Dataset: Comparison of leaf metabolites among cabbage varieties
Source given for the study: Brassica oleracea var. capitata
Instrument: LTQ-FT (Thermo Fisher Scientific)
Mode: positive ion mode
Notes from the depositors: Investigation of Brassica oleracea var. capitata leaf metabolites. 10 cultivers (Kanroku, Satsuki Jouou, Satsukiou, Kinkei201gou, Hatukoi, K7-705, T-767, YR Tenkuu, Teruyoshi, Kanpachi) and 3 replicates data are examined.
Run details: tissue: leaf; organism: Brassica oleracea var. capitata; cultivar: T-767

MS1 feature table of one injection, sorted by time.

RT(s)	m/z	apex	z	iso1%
2944	309.997	3.0e4	-	-
2944	469.353	3.0e4	-	-
2944	1121.732	1.4e4	-	-
2944	540.592	1.0e4	-	-
2946	327.271	3.2e4	-	-
2946	811.920	3.1e4	-	-
2947	308.000	3.9e4	-	-
2947	716.583	2.0e4	-	-
2947	430.371	1.5e4	-	-
2947	1101.634	1.5e4	-	-
2947	612.290	1.5e4	-	-
2947	1118.764	1.1e4	-	-
2947	519.138	9.3e3	-	-
2949	812.421	1.1e4	-	-
2949	666.602	9.6e3	-	-
2951	608.267	1.3e4	-	-
2951	376.051	9.9e3	-	-
2952	703.213	1.5e4	-	-
2952	810.340	6.0e3	-	-
2954	327.271	2.6e4	-	-
2954	981.472	1.9e4	-	-
2954	1133.743	1.5e4	-	-
2954	1121.640	1.3e4	1	70
2956	729.369	1.2e4	-	-
2958	539.634	1.4e4	-	-
2958	1085.694	1.1e4	-	-
2961	382.029	3.5e4	-	-
2963	235.165	4.1e4	-	-
2963	266.232	2.3e4	-	-
2963	345.282	1.7e4	-	-
2963	740.523	1.3e4	-	-
2964	380.028	3.4e4	-	-
2964	359.751	1.4e4	-	-
2964	718.573	9.4e3	-	-
2964	377.049	8.8e3	-	-
2964	381.026	8.2e3	-	-
2966	311.995	1.0e4	-	-
2966	1067.645	7.1e3	-	-
2966	540.594	5.6e3	-	-
2968	308.000	4.1e4	-	-
2968	309.997	3.0e4	-	-
2969	541.281	2.6e4	-	-
2969	1101.615	1.3e4	1	54
2969	818.915	1.2e4	-	-
2971	425.214	3.2e4	-	-
2971	378.019	1.7e4	-	-
2971	810.454	1.1e4	-	-
2972	327.271	3.1e4	-	-
2972	639.556	9.9e3	-	-
2972	378.048	7.0e3	-	-
2974	235.165	3.6e4	-	-
2974	810.939	1.1e4	-	-
2974	726.407	8.4e3	-	-
2976	379.043	1.3e4	-	-
2976	1124.540	1.2e4	-	-
2977	379.029	1.5e4	-	-
2977	379.047	6.9e3	-	-
2981	382.029	3.0e4	-	-
2981	430.371	1.8e4	-	-
2983	378.018	1.3e4	-	-
2983	628.176	1.0e4	-	-
2983	1120.656	6.6e3	-	-
2984	308.000	3.7e4	-	-
2984	850.252	1.3e4	-	-
2986	539.626	1.6e4	-	-
2986	497.111	1.3e4	-	-
2986	1140.579	1.3e4	-	-
2986	1044.658	1.0e4	-	-
2988	1219.779	2.4e4	-	-
2988	1061.685	1.0e4	-	-
2988	376.051	8.9e3	-	-
2988	728.334	6.6e3	-	-
2990	1125.724	1.5e4	-	-
2991	1123.535	3.2e4	-	-
2991	380.037	2.8e4	-	-
2993	864.584	3.0e4	-	-
2993	309.997	2.8e4	-	-
2993	738.479	1.6e4	-	-
2993	1200.765	1.4e4	-	-
2993	1041.779	1.3e4	1	63
2993	1118.764	1.2e4	-	-
2993	769.507	1.1e4	-	-
2993	249.206	1.0e4	-	-
2993	540.595	9.7e3	-	-
2993	1101.766	9.1e3	-	-
2993	1122.641	8.1e3	-	-
2995	585.429	2.5e4	1	54
2995	1121.733	1.2e4	-	-
2995	1220.783	9.1e3	-	-
2995	235.188	5.1e3	-	-
2997	626.478	2.9e4	-	-
2997	1107.675	1.3e4	-	-
2997	704.211	1.2e4	-	-
2997	765.569	1.2e4	-	-
2997	1123.502	7.3e3	-	-
2998	585.441	1.8e4	-	-
2998	747.468	1.4e4	-	-
2998	1127.693	1.3e4	-	-
2998	666.603	9.0e3	-	-
3000	1184.667	3.2e4	-	-
3000	1494.004	1.7e4	1	76
3000	778.547	1.7e4	-	-
3000	223.653	1.6e4	-	-
3000	1133.741	1.1e4	-	-
3000	1125.534	1.1e4	-	-
3002	817.558	2.5e4	1	59
3002	1122.535	2.1e4	-	-
3002	865.587	1.8e4	-	-
3002	703.213	1.8e4	-	-
3002	785.460	1.8e4	-	-
3002	627.481	1.7e4	-	-
3002	1101.633	1.7e4	-	-
3004	1185.170	2.0e4	-	-
3004	764.566	1.7e4	-	-
3004	1102.782	7.9e3	-	-
3005	308.000	3.9e4	-	-
3005	630.191	2.1e4	-	-
3005	235.165	2.1e4	-	-
3005	727.394	1.4e4	-	-
3005	567.440	1.3e4	-	-
3005	612.289	9.9e3	-	-
3005	747.489	9.7e3	-	-
3005	1124.522	9.3e3	-	-
3005	811.902	8.1e3	-	-
3007	1183.664	3.4e4	2	120
3007	1218.776	2.8e4	-	-
3007	1358.790	1.7e4	-	-
3007	769.449	1.6e4	1	35
3007	769.471	1.5e4	-	-
3007	345.282	1.1e4	-	-
3007	779.551	1.1e4	-	-
3007	748.479	8.2e3	-	-
3009	1067.645	1.4e4	-	-
3009	1123.792	1.1e4	-	-
3009	644.591	8.3e3	-	-
3011	378.018	1.2e4	-	-
3011	766.502	1.1e4	-	-
3012	1083.688	2.9e4	-	-
3012	1495.692	2.5e4	-	-
3012	780.538	2.4e4	1	44
3012	780.515	2.4e4	1	55
3012	1101.614	1.9e4	-	-
3014	309.997	3.4e4	-	-
3014	765.519	3.0e4	-	-
3014	1092.839	1.9e4	-	-
3014	609.316	9.4e3	-	-
3014	727.301	8.8e3	-	-
3014	1139.726	8.1e3	-	-
3016	726.344	3.8e4	-	-
3016	810.437	1.5e4	-	-
3016	780.574	1.2e4	-	-
3016	608.268	1.1e4	-	-
3016	376.052	9.5e3	-	-
3016	379.047	8.0e3	-	-
3016	1103.642	7.0e3	-	-
3018	376.021	2.6e4	-	-
3020	266.232	2.0e4	-	-
3021	777.234	1.2e4	-	-
3023	986.605	3.8e4	1	58
3023	1139.695	1.3e4	-	-
3023	1133.744	1.2e4	-	-
3023	780.484	7.8e3	-	-
3025	1066.641	3.0e4	-	-
3025	1118.652	1.7e4	-	-
3025	641.271	1.4e4	-	-
3025	377.047	1.2e4	-	-
3027	1176.195	2.7e4	-	-
3027	236.186	1.8e4	-	-
3027	266.232	1.7e4	-	-
3027	1121.641	1.1e4	-	-
3027	732.488	1.1e4	-	-
3027	1102.634	8.6e3	-	-
3028	308.000	3.8e4	-	-
3028	468.389	2.2e4	-	-
3030	382.029	3.3e4	-	-
3030	1127.692	1.6e4	-	-
3032	727.348	2.2e4	-	-
3032	1060.681	2.0e4	-	-
3032	382.034	6.1e3	-	-
3033	1342.845	2.1e4	-	-
3033	735.571	1.7e4	-	-
3033	1140.589	1.4e4	-	-
3033	1369.382	1.3e4	-	-
3033	1120.657	1.1e4	-	-
3033	610.306	1.1e4	-	-
3033	1140.700	1.0e4	-	-
3035	754.545	3.7e4	-	-
3035	570.509	1.9e4	-	-
3035	376.021	1.5e4	-	-
3035	1121.732	1.2e4	-	-
3035	1124.794	1.1e4	-	-
3035	1102.616	7.5e3	-	-
3037	732.501	3.4e4	1	39
3037	736.491	2.2e4	-	-
3037	1102.768	7.4e3	-	-
3039	1123.504	1.1e4	-	-
3039	1140.573	1.0e4	-	-
3039	1119.768	7.8e3	-	-
3039	810.453	7.5e3	-	-
3040	1340.837	3.6e4	1	96
3040	755.547	1.2e4	-	-
3040	1107.676	1.2e4	-	-
3040	780.574	1.1e4	-	-
3040	307.994	8.3e3	-	-
3042	1295.363	1.1e4	-	-
3042	851.253	1.1e4	-	-
3047	470.357	1.7e4	-	-
3047	1104.705	1.5e4	-	-
3047	555.175	1.3e4	-	-
3047	249.206	1.1e4	-	-
3047	381.029	9.1e3	-	-
3049	1177.197	3.4e4	-	-
3049	811.401	1.8e4	-	-
3049	1200.766	1.4e4	-	-
3049	702.536	1.1e4	-	-
3051	380.337	2.3e4	-	-
3053	236.182	3.2e4	-	-
3054	311.995	1.3e4	-	-
3056	726.478	1.8e4	-	-
3056	630.190	1.7e4	-	-
3058	1100.713	2.8e4	-	-
3058	930.616	1.9e4	-	-
3058	769.550	1.4e4	-	-
3058	780.574	5.3e3	-	-
3060	625.276	2.5e4	-	-
3060	1061.685	1.2e4	-	-
3060	810.955	7.9e3	-	-
3061	738.479	3.3e4	1	57
3061	770.569	1.7e4	-	-
3061	1043.655	1.7e4	-	-
3061	555.175	1.5e4	-	-
3061	223.652	1.3e4	-	-
3063	1122.644	9.5e3	-	-
3063	781.517	6.7e3	-	-
3065	309.997	3.7e4	-	-
3065	721.453	1.5e4	-	-
3065	1186.180	1.4e4	-	-
3065	1067.642	7.8e3	-	-
3066	495.114	3.6e4	-	-
3066	589.483	2.7e4	-	-
3066	378.018	1.7e4	-	-
3066	541.281	1.6e4	-	-
3066	1102.619	1.2e4	-	-
3066	728.330	7.1e3	-	-
3068	773.518	3.1e4	1	69
3068	1084.691	2.9e4	-	-
3068	768.525	1.5e4	-	-
3068	1359.814	1.5e4	1	98
3068	811.377	1.4e4	-	-
3068	729.369	1.2e4	-	-
3068	359.753	1.1e4	-	-
3068	1101.765	1.1e4	-	-
3068	611.168	8.2e3	-	-
3070	1121.642	1.6e4	-	-
3070	611.264	8.3e3	-	-
3072	1140.580	1.3e4	-	-
3072	751.536	1.2e4	-	-
3072	539.624	1.1e4	-	-
3072	1126.617	8.4e3	-	-
3072	1125.544	7.7e3	-	-
3073	789.492	1.3e4	-	-
3073	1123.825	9.7e3	-	-
3073	609.315	8.3e3	-	-
3075	1124.795	1.3e4	-	-
3077	382.029	3.4e4	-	-
3077	768.547	1.7e4	-	-
3077	1101.613	1.2e4	-	-
3077	590.486	1.2e4	-	-
3077	376.051	1.1e4	-	-
3077	382.036	7.9e3	-	-
3079	336.326	3.4e4	-	-
3079	1342.843	1.9e4	-	-
3079	1177.699	1.7e4	-	-
3079	1101.634	1.2e4	-	-
3079	379.047	9.9e3	-	-
3080	309.997	3.3e4	-	-
3080	658.510	2.2e4	-	-
3080	610.306	1.3e4	-	-
3080	570.510	1.3e4	-	-
3080	667.606	1.2e4	-	-
3082	378.018	2.1e4	-	-
3082	556.173	1.1e4	-	-
3084	796.521	3.5e4	1	47
3084	376.022	2.6e4	-	-
3084	1132.740	2.2e4	-	-
3084	235.174	1.7e4	-	-
3084	609.238	1.7e4	-	-
3084	940.480	1.2e4	-	-
3084	1102.766	1.0e4	-	-
3086	732.593	3.8e4	1	41
3086	308.001	3.7e4	-	-
3086	732.501	2.8e4	1	38
3087	818.412	1.9e4	-	-
3087	1147.326	1.0e4	-	-
3087	1140.698	8.1e3	-	-
3089	555.175	1.5e4	-	-
3089	1372.379	1.1e4	-	-
3091	309.997	3.8e4	-	-
3091	776.233	2.2e4	-	-
3091	755.548	1.6e4	-	-
3091	1294.365	1.4e4	-	-
3091	1253.534	1.1e4	-	-
3091	307.994	7.5e3	-	-
3093	1464.121	3.6e4	1	85
3093	1016.498	2.2e4	-	-
3093	1101.769	1.1e4	-	-
3094	1176.194	2.9e4	2	133
3094	540.624	6.4e3	-	-
3096	614.484	1.8e4	-	-
3096	999.290	1.1e4	-	-
3098	1017.496	1.6e4	-	-
3098	662.498	1.0e4	-	-
3099	866.460	1.2e4	-	-
3099	657.264	1.1e4	-	-
3099	925.269	9.1e3	-	-
3101	754.545	3.7e4	-	-
3101	608.268	9.5e3	-	-
3105	611.277	9.3e3	-	-
3106	376.021	2.4e4	-	-
3106	378.018	1.9e4	-	-
3106	1222.340	1.2e4	-	-
3106	810.939	1.1e4	-	-
3108	382.029	3.7e4	-	-
3108	570.458	2.4e4	-	-
3108	223.653	1.2e4	-	-
3108	666.572	6.5e3	-	-
3110	309.997	3.6e4	-	-
3110	269.809	1.1e4	-	-
3110	1139.696	1.0e4	-	-
3112	1126.605	1.5e4	-	-
3112	1072.310	1.2e4	-	-
3112	609.314	5.7e3	-	-
3113	828.656	2.1e4	1	58
3113	1142.660	1.7e4	-	-
3113	866.459	1.6e4	-	-
3113	1287.174	1.5e4	-	-
3113	1104.704	9.9e3	-	-
3113	1254.532	9.2e3	-	-
3115	376.021	2.2e4	-	-
3115	925.271	1.3e4	-	-
3117	609.302	3.4e4	-	-
3117	641.271	1.7e4	-	-
3117	223.653	1.2e4	-	-
3117	810.455	6.8e3	-	-
3118	1369.384	2.4e4	-	-
3118	811.442	8.7e3	-	-
3120	666.603	3.5e4	1	50
3120	1118.761	1.1e4	-	-
3121	1014.499	4.0e4	1	81
3121	382.029	3.3e4	-	-
3121	526.431	2.2e4	-	-
3121	818.413	2.1e4	-	-
3121	1107.674	1.3e4	-	-
3121	376.052	9.4e3	-	-
3123	430.371	2.8e4	-	-
3123	376.022	2.0e4	-	-
3123	377.046	1.4e4	-	-
3123	1036.431	1.1e4	-	-
3123	1067.643	1.1e4	-	-
3125	999.558	3.3e4	1	64
3125	801.476	1.8e4	-	-
3125	378.018	1.7e4	-	-
3125	1147.328	1.5e4	-	-
3125	609.237	1.4e4	-	-
3125	796.503	1.4e4	-	-
3125	777.234	1.3e4	-	-
3125	1372.380	1.2e4	-	-
3125	1139.729	1.1e4	-	-
3128	391.274	1.9e4	-	-
3128	924.271	1.7e4	-	-
3128	851.252	1.7e4	-	-
3128	811.401	1.5e4	-	-
3128	269.815	1.4e4	-	-
3129	482.405	2.4e4	-	-
3129	1294.366	2.1e4	-	-
3129	311.994	2.0e4	-	-
3129	1222.345	1.1e4	-	-
3129	957.578	1.0e4	-	-
3131	1106.671	3.1e4	-	-
3131	1100.713	2.3e4	-	-
3131	266.232	1.8e4	-	-
3131	628.173	1.4e4	-	-
3131	1043.656	1.2e4	-	-
3131	1139.696	9.9e3	-	-
3133	1139.574	1.8e4	-	-
3136	1141.659	3.9e4	-	-
3136	309.998	3.4e4	-	-
3136	850.252	2.3e4	-	-
3136	376.022	2.0e4	-	-
3136	810.938	1.2e4	-	-
3138	1286.171	1.6e4	-	-
3138	658.509	9.9e3	-	-
3138	1200.766	8.6e3	-	-
3139	1370.383	2.5e4	-	-
3139	609.238	1.5e4	-	-
3139	438.379	1.0e4	-	-
3141	430.371	2.3e4	-	-
3141	776.233	2.1e4	-	-
3141	1036.430	2.0e4	1	92
3143	1295.365	1.9e4	-	-
